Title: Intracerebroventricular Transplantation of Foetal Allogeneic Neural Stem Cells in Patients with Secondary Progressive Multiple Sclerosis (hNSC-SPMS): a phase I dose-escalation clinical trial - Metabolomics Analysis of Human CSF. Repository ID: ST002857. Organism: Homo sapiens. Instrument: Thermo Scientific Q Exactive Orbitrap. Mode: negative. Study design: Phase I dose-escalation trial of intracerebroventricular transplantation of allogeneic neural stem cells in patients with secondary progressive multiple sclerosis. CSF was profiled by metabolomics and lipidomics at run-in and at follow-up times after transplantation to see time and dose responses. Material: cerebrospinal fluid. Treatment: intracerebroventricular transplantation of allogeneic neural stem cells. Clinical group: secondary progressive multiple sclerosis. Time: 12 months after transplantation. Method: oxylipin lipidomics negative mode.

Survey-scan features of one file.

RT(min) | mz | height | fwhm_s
1.22 | 227.004 | 2.8e4 | 4
1.22 | 139.087 | 2.1e4 | 5
1.22 | 244.898 | 2.1e4 | 4
1.23 | 224.031 | 6.1e4 | 5
1.23 | 118.050 | 4.7e4 | 66
1.24 | 197.043 | 9.7e4 | 11
1.24 | 125.899 | 2.3e4 | 13
1.24 | 143.951 | 2.5e4 | 19
1.24 | 285.066 | 2.1e4 | 4
1.25 | 744.142 | 2.0e4 | 3
1.25 | 150.982 | 3.5e4 | 56
1.25 | 180.923 | 2.4e4 | 23
1.27 | 131.035 | 7.9e4 | 16
1.27 | 447.064 | 2.4e4 | 30
1.27 | 595.122 | 2.2e4 | 18
1.27 | 584.139 | 2.1e4 | 3
1.28 | 339.920 | 4.5e4 | 70
1.28 | 297.901 | 3.4e4 | 21
1.28 | 121.059 | 2.0e4 | 4
1.29 | 260.916 | 2.3e4 | 41
1.29 | 122.060 | 2.1e4 | 5
1.30 | 285.066 | 2.5e4 | 9
1.31 | 396.891 | 2.5e4 | 22
1.31 | 114.074 | 2.0e4 | 10
1.31 | 140.071 | 1.1e5 | 86
1.31 | 303.989 | 5.8e4 | 40
1.31 | 199.058 | 3.6e4 | 6
1.32 | 154.995 | 2.7e4 | 25
1.32 | 116.034 | 2.1e4 | 2
1.33 | 154.050 | 3.7e4 | 86
1.33 | 365.888 | 3.1e4 | 22
1.33 | 297.244 | 2.5e4 | 24
1.33 | 185.027 | 5.8e4 | 7
1.33 | 248.141 | 2.9e4 | 62
1.33 | 242.056 | 2.3e4 | 6
1.33 | 129.045 | 2.1e4 | 5
1.35 | 235.926 | 1.5e5 | 61
1.35 | 189.030 | 2.2e4 | 4
1.35 | 238.120 | 2.1e4 | 5
1.35 | 225.897 | 3.3e4 | 56
1.35 | 223.109 | 2.2e4 | 25
1.36 | 124.039 | 6.3e4 | 67
1.36 | 152.978 | 5.9e4 | 69
1.36 | 328.904 | 3.2e4 | 78
1.36 | 231.968 | 3.0e4 | 48
1.36 | 281.950 | 2.5e4 | 15
1.36 | 141.055 | 2.2e4 | 24
1.37 | 206.972 | 4.1e4 | 50
1.37 | 241.119 | 3.2e4 | 60
1.37 | 387.098 | 2.7e4 | 18
1.37 | 207.836 | 2.6e4 | 12
1.37 | 596.011 | 2.6e4 | 12
1.37 | 132.066 | 2.5e4 | 37
1.37 | 225.124 | 3.0e4 | 52
1.37 | 587.979 | 2.7e4 | 15
1.38 | 126.055 | 1.5e5 | 75
1.38 | 197.093 | 5.5e4 | 70
1.38 | 188.949 | 3.6e4 | 61
1.38 | 128.071 | 2.9e4 | 81
1.38 | 249.978 | 2.9e4 | 29
1.38 | 136.862 | 2.1e4 | 9
1.38 | 116.034 | 2.1e4 | 2
1.39 | 187.097 | 1.4e5 | 9
1.39 | 169.097 | 7.0e4 | 69
1.39 | 329.901 | 4.5e4 | 66
1.39 | 189.008 | 3.5e4 | 25
1.39 | 209.079 | 3.1e4 | 6
1.39 | 139.087 | 2.5e4 | 52
1.39 | 241.892 | 2.1e4 | 4
1.39 | 233.947 | 4.2e4 | 49
1.39 | 198.936 | 2.3e4 | 15
1.40 | 140.082 | 2.8e4 | 64
1.40 | 316.075 | 2.5e4 | 16
1.41 | 146.938 | 1.3e5 | 67
1.41 | 205.839 | 2.8e4 | 15
1.41 | 156.998 | 2.1e4 | 25
1.41 | 327.974 | 2.1e4 | 5
1.41 | 152.904 | 2.3e4 | 7
1.41 | 183.102 | 2.1e4 | 3
1.42 | 102.947 | 5.3e4 | 52
1.43 | 178.977 | 1.6e5 | 65
1.43 | 190.928 | 1.3e5 | 61
1.43 | 310.855 | 2.5e4 | 14
1.43 | 229.874 | 2.3e4 | 14
1.43 | 307.856 | 2.6e4 | 14
1.43 | 229.144 | 2.0e4 | 8
1.44 | 143.045 | 9.1e4 | 73
1.44 | 164.956 | 5.5e4 | 65
1.44 | 183.113 | 4.9e4 | 69
1.44 | 184.097 | 2.6e4 | 75
1.44 | 176.998 | 2.3e4 | 15
1.44 | 209.129 | 2.2e4 | 28
1.45 | 255.135 | 2.6e4 | 37
1.45 | 207.114 | 2.9e4 | 64
1.45 | 211.109 | 2.6e4 | 40
1.45 | 104.042 | 2.1e4 | 7
1.45 | 155.071 | 2.1e4 | 9
1.46 | 114.935 | 4.3e4 | 61
1.46 | 182.082 | 3.4e4 | 100
1.46 | 168.066 | 2.5e4 | 58
1.46 | 181.061 | 2.2e4 | 4
1.46 | 155.902 | 2.1e4 | 2
1.47 | 181.098 | 6.8e4 | 74
1.47 | 121.059 | 2.2e4 | 5
1.47 | 293.882 | 2.1e4 | 6
1.47 | 118.932 | 2.1e4 | 10
1.47 | 136.893 | 4.2e4 | 3
1.48 | 236.140 | 3.6e4 | 67
1.48 | 210.124 | 2.8e4 | 57
1.48 | 248.910 | 2.1e4 | 8
1.49 | 301.914 | 5.8e4 | 7
1.49 | 301.000 | 5.7e4 | 6
1.49 | 291.885 | 4.1e4 | 12
1.49 | 144.958 | 3.9e4 | 71
1.49 | 146.081 | 3.6e4 | 58
1.49 | 469.942 | 2.3e4 | 3
1.49 | 329.954 | 1.3e5 | 6
1.49 | 357.948 | 7.5e4 | 6
1.49 | 315.949 | 6.4e4 | 6
1.49 | 214.025 | 2.4e4 | 4
1.49 | 447.918 | 2.3e4 | 5
1.50 | 213.025 | 2.6e5 | 6
1.50 | 411.959 | 2.0e5 | 6
1.50 | 312.951 | 1.4e5 | 6
1.50 | 479.970 | 5.0e4 | 4
1.50 | 403.972 | 4.1e4 | 6
1.50 | 255.953 | 3.9e4 | 6
1.50 | 328.995 | 3.3e4 | 6
1.50 | 283.948 | 3.2e4 | 6
1.50 | 234.125 | 3.0e4 | 65
1.50 | 327.862 | 2.8e4 | 8
1.50 | 284.956 | 2.7e4 | 6
1.50 | 303.911 | 2.7e4 | 3
1.50 | 302.922 | 2.7e4 | 5
1.50 | 345.940 | 2.4e4 | 4
1.50 | 387.098 | 2.2e4 | 2
1.51 | 311.943 | 1.5e5 | 6
1.51 | 167.019 | 1.2e5 | 6
1.51 | 131.035 | 9.2e4 | 3
1.51 | 355.969 | 4.9e4 | 7
1.51 | 172.097 | 2.9e4 | 26
1.51 | 347.920 | 2.9e4 | 6
1.51 | 232.109 | 2.7e4 | 61
1.51 | 337.891 | 2.4e4 | 7
1.51 | 205.098 | 2.3e4 | 48
1.51 | 108.044 | 6.2e4 | 67
1.51 | 302.996 | 5.3e4 | 7
1.51 | 154.086 | 5.3e4 | 150
1.51 | 146.024 | 2.7e4 | 10
1.51 | 329.859 | 2.6e4 | 8
1.52 | 242.055 | 2.1e4 | 19
1.53 | 163.087 | 6.7e4 | 67
1.55 | 327.974 | 2.3e4 | 5
1.56 | 141.066 | 8.2e4 | 73
1.57 | 595.121 | 2.2e4 | 6
1.58 | 204.993 | 2.1e4 | 4
1.59 | 224.032 | 6.6e4 | 3
1.59 | 157.061 | 3.6e4 | 64
1.59 | 179.936 | 8.2e4 | 50
1.59 | 169.086 | 2.5e4 | 32
1.59 | 116.034 | 2.5e4 | 24
1.60 | 125.071 | 1.7e5 | 66
1.60 | 170.093 | 4.0e4 | 61
1.60 | 143.082 | 3.3e4 | 57
1.60 | 229.069 | 2.1e4 | 6
1.61 | 131.070 | 3.2e5 | 14
1.61 | 141.030 | 2.6e4 | 42
1.61 | 125.899 | 2.8e4 | 9
1.61 | 199.058 | 2.4e4 | 10
1.62 | 227.093 | 2.2e4 | 10
1.62 | 129.029 | 2.2e4 | 7
1.62 | 170.081 | 2.1e4 | 18
1.62 | 251.115 | 2.1e4 | 23
1.63 | 191.082 | 3.3e4 | 62
1.63 | 202.108 | 2.7e4 | 46
1.63 | 365.888 | 2.6e4 | 16
1.63 | 500.090 | 2.2e4 | 7
1.63 | 343.026 | 6.4e4 | 15
1.63 | 209.104 | 2.8e4 | 53
1.63 | 387.098 | 2.1e4 | 4
1.64 | 168.113 | 4.5e4 | 62
1.64 | 257.914 | 2.8e4 | 53
1.64 | 286.970 | 2.1e4 | 9
1.65 | 209.093 | 2.8e4 | 66
1.65 | 156.077 | 2.1e4 | 27
1.65 | 113.071 | 3.1e5 | 150
1.65 | 153.066 | 8.8e4 | 69
1.65 | 169.061 | 4.3e4 | 65
1.66 | 131.060 | 4.4e4 | 67
1.66 | 297.901 | 2.7e4 | 28
1.67 | 187.006 | 2.0e5 | 11
1.67 | 236.104 | 4.1e4 | 61
1.67 | 193.098 | 3.8e4 | 65
1.67 | 177.066 | 3.6e4 | 64
1.67 | 161.071 | 3.3e4 | 65
1.67 | 185.093 | 3.0e4 | 54
1.67 | 260.116 | 2.4e4 | 5
1.67 | 199.108 | 2.1e4 | 7
1.67 | 224.031 | 5.9e4 | 6
1.67 | 161.893 | 4.1e4 | 147
1.67 | 136.893 | 4.0e4 | 5
1.67 | 122.060 | 2.2e4 | 23
1.68 | 152.082 | 3.7e4 | 65
1.68 | 218.093 | 3.2e4 | 65
1.68 | 237.099 | 3.1e4 | 22
1.68 | 155.902 | 2.2e4 | 10
1.69 | 153.102 | 7.1e4 | 74
1.69 | 183.077 | 6.9e4 | 65
1.69 | 210.088 | 4.0e4 | 59
1.69 | 145.930 | 3.9e4 | 64
1.69 | 224.104 | 3.4e4 | 62
1.69 | 140.058 | 2.4e4 | 64
1.69 | 151.087 | 4.9e4 | 69
1.69 | 181.897 | 4.0e4 | 68
1.69 | 127.014 | 3.2e4 | 88
1.69 | 151.061 | 3.0e4 | 27
1.69 | 307.856 | 2.5e4 | 17
1.69 | 181.061 | 2.5e4 | 23
1.69 | 267.072 | 2.1e4 | 8
1.70 | 151.039 | 4.0e4 | 11
1.70 | 183.912 | 3.6e4 | 41
1.70 | 163.051 | 2.4e4 | 26
1.70 | 238.120 | 2.3e4 | 13
1.70 | 207.931 | 1.5e5 | 55
1.70 | 149.071 | 1.3e5 | 71
1.70 | 147.055 | 6.4e4 | 70
1.70 | 138.030 | 3.0e4 | 34
1.70 | 190.062 | 2.7e4 | 32
1.70 | 158.035 | 2.4e4 | 19
1.70 | 196.072 | 2.3e4 | 23
1.71 | 150.066 | 2.7e5 | 70
1.71 | 165.066 | 8.9e4 | 66
1.71 | 182.093 | 7.4e4 | 67
1.71 | 179.082 | 6.0e4 | 68
1.71 | 235.120 | 4.5e4 | 64
1.71 | 129.066 | 3.9e4 | 56
1.71 | 192.114 | 3.5e4 | 66
1.71 | 212.104 | 2.8e4 | 56
1.71 | 198.936 | 2.6e4 | 21
1.71 | 241.892 | 2.4e4 | 21
1.71 | 309.857 | 2.3e4 | 15
1.71 | 132.044 | 2.2e4 | 45
1.71 | 596.011 | 2.1e4 | 11
1.72 | 194.093 | 1.1e5 | 65
1.72 | 180.077 | 6.5e4 | 65
1.72 | 192.077 | 6.2e4 | 64
1.72 | 196.109 | 5.6e4 | 64
1.72 | 171.077 | 3.8e4 | 61
1.72 | 136.892 | 3.6e4 | 8
1.72 | 193.073 | 3.3e4 | 29
1.72 | 104.042 | 2.4e4 | 21
1.72 | 585.982 | 2.4e4 | 15
1.72 | 167.082 | 9.4e4 | 69
1.72 | 206.093 | 9.0e4 | 65
1.72 | 220.109 | 5.9e4 | 66
1.72 | 207.088 | 3.9e4 | 64
1.72 | 231.088 | 3.0e4 | 27
1.72 | 137.046 | 2.1e4 | 20
1.72 | 223.109 | 2.1e4 | 6
1.73 | 155.082 | 1.2e5 | 72
1.73 | 222.125 | 4.0e4 | 67
1.73 | 245.104 | 3.7e4 | 34
1.73 | 387.098 | 2.2e4 | 4
1.74 | 168.077 | 6.4e4 | 66
1.74 | 239.903 | 5.6e4 | 59
1.74 | 111.055 | 5.0e4 | 66
1.74 | 198.088 | 3.8e4 | 65
1.74 | 310.855 | 3.1e4 | 27
1.74 | 121.059 | 2.7e4 | 30
1.74 | 138.055 | 1.2e5 | 67
1.74 | 136.016 | 2.6e4 | 7
1.75 | 149.035 | 2.7e4 | 34
1.76 | 105.045 | 6.8e4 | 70
1.76 | 164.930 | 4.2e4 | 57
1.76 | 123.945 | 3.4e4 | 59
1.76 | 573.109 | 2.0e4 | 4
1.76 | 208.109 | 7.1e4 | 67
1.76 | 112.039 | 6.1e4 | 115
1.76 | 221.104 | 5.6e4 | 65
1.76 | 118.965 | 2.6e4 | 30
1.76 | 176.046 | 2.6e4 | 20
1.76 | 154.995 | 2.1e4 | 4
1.76 | 135.019 | 2.1e4 | 7
1.78 | 281.950 | 2.9e4 | 38
1.78 | 213.025 | 2.2e4 | 13
1.78 | 249.136 | 3.0e4 | 54
1.78 | 172.051 | 2.9e4 | 26
1.78 | 242.056 | 2.2e4 | 6
1.78 | 171.006 | 2.1e4 | 4
1.79 | 253.955 | 7.0e4 | 60
1.80 | 127.087 | 1.7e5 | 67
1.80 | 235.944 | 1.2e5 | 60
1.80 | 222.088 | 3.7e4 | 63
1.80 | 190.949 | 2.6e4 | 58
1.80 | 191.057 | 2.5e4 | 24
1.80 | 327.974 | 2.5e4 | 27
1.80 | 122.071 | 2.5e4 | 29
1.81 | 135.055 | 8.4e4 | 67
1.81 | 233.104 | 4.7e4 | 64
1.81 | 120.019 | 2.9e4 | 58
1.81 | 108.055 | 2.2e4 | 28
1.82 | 166.098 | 8.6e4 | 63
1.82 | 174.863 | 2.8e4 | 33
1.82 | 129.045 | 2.2e4 | 36
1.82 | 281.968 | 2.2e4 | 5
1.82 | 107.035 | 1.1e5 | 26
1.82 | 147.957 | 3.9e4 | 81
1.82 | 127.039 | 3.7e4 | 89
1.82 | 218.104 | 2.7e4 | 30
1.83 | 190.073 | 2.9e4 | 25
1.84 | 138.066 | 8.5e4 | 66
1.84 | 188.082 | 6.4e4 | 67
1.84 | 206.082 | 2.8e4 | 5
1.84 | 204.089 | 2.6e4 | 26
1.84 | 132.056 | 2.3e5 | 66
1.84 | 146.960 | 1.7e5 | 79
1.84 | 131.035 | 1.5e5 | 26
1.84 | 193.926 | 1.0e5 | 119
1.84 | 217.109 | 9.7e4 | 66
1.84 | 202.098 | 4.8e4 | 66
1.84 | 179.101 | 4.5e4 | 63
1.84 | 134.071 | 4.5e4 | 68
1.84 | 247.120 | 4.4e4 | 40
1.84 | 202.073 | 4.2e4 | 22
1.84 | 216.089 | 3.4e4 | 30
1.84 | 259.120 | 3.3e4 | 81
1.84 | 242.105 | 2.8e4 | 19
1.84 | 150.055 | 2.6e4 | 94
1.84 | 258.136 | 2.5e4 | 13
1.84 | 199.062 | 2.3e4 | 24
1.84 | 135.029 | 2.1e4 | 55
1.85 | 145.051 | 1.2e5 | 23
1.85 | 147.067 | 1.1e5 | 31
1.85 | 203.093 | 1.0e5 | 66
1.85 | 133.051 | 9.7e4 | 32
1.85 | 119.060 | 4.9e4 | 58
1.85 | 198.078 | 3.7e4 | 19
1.85 | 173.046 | 3.4e4 | 31
1.85 | 219.125 | 3.4e4 | 61
1.85 | 230.105 | 3.3e4 | 29
1.85 | 158.072 | 3.0e4 | 40
1.85 | 223.120 | 2.5e4 | 38
1.85 | 174.077 | 2.4e4 | 21
1.86 | 144.056 | 7.6e4 | 66
1.86 | 191.947 | 4.5e4 | 128
1.86 | 172.062 | 4.4e4 | 27
1.86 | 256.121 | 2.7e4 | 22
1.86 | 274.131 | 2.7e4 | 25
1.86 | 135.067 | 2.5e4 | 36
1.86 | 169.050 | 2.4e4 | 27
1.86 | 260.116 | 2.2e4 | 14
1.86 | 192.928 | 7.6e4 | 138
1.86 | 213.088 | 2.1e4 | 8
1.87 | 225.007 | 2.2e5 | 4
1.87 | 149.936 | 1.2e5 | 123
1.87 | 205.073 | 3.0e4 | 31
1.87 | 226.007 | 2.9e4 | 2
1.87 | 210.078 | 2.5e4 | 7
1.87 | 196.971 | 2.5e4 | 10
1.87 | 227.004 | 2.3e4 | 2
1.88 | 120.056 | 3.4e5 | 69
1.88 | 130.040 | 2.9e5 | 71
1.88 | 121.051 | 1.3e5 | 33
1.88 | 196.894 | 3.5e4 | 81
1.88 | 179.093 | 3.4e4 | 65
1.88 | 194.924 | 3.2e4 | 70
1.88 | 200.093 | 2.6e4 | 24
1.88 | 214.073 | 2.6e4 | 16
1.88 | 228.089 | 2.4e4 | 24
1.88 | 117.045 | 2.4e4 | 27
1.88 | 162.078 | 2.1e4 | 5
1.88 | 159.067 | 1.1e5 | 39
1.88 | 190.098 | 8.8e4 | 67
1.88 | 186.078 | 5.3e4 | 25
1.88 | 204.114 | 5.0e4 | 63
1.88 | 165.019 | 4.5e4 | 37
1.88 | 144.922 | 4.4e4 | 109
1.88 | 156.056 | 4.4e4 | 29
1.88 | 165.077 | 3.9e4 | 64
1.88 | 165.055 | 3.5e4 | 10
1.88 | 244.120 | 3.4e4 | 33
1.88 | 183.067 | 3.1e4 | 32
1.88 | 137.891 | 2.1e4 | 4
1.89 | 176.082 | 1.0e5 | 68
1.89 | 205.109 | 9.1e4 | 63
1.89 | 146.071 | 8.2e4 | 66
1.89 | 232.120 | 3.1e4 | 34
1.89 | 175.861 | 2.9e4 | 22
1.89 | 132.922 | 7.6e4 | 78
1.89 | 215.093 | 6.8e4 | 73
1.89 | 185.082 | 5.1e4 | 60
1.89 | 154.098 | 3.8e4 | 66
1.89 | 193.109 | 3.6e4 | 61
1.89 | 236.093 | 2.9e4 | 4
1.89 | 323.885 | 2.1e4 | 19
1.89 | 175.087 | 2.1e4 | 21
1.90 | 229.109 | 7.2e4 | 37
1.90 | 194.973 | 4.8e4 | 61
1.90 | 161.082 | 3.9e4 | 29
1.90 | 231.125 | 3.4e4 | 65
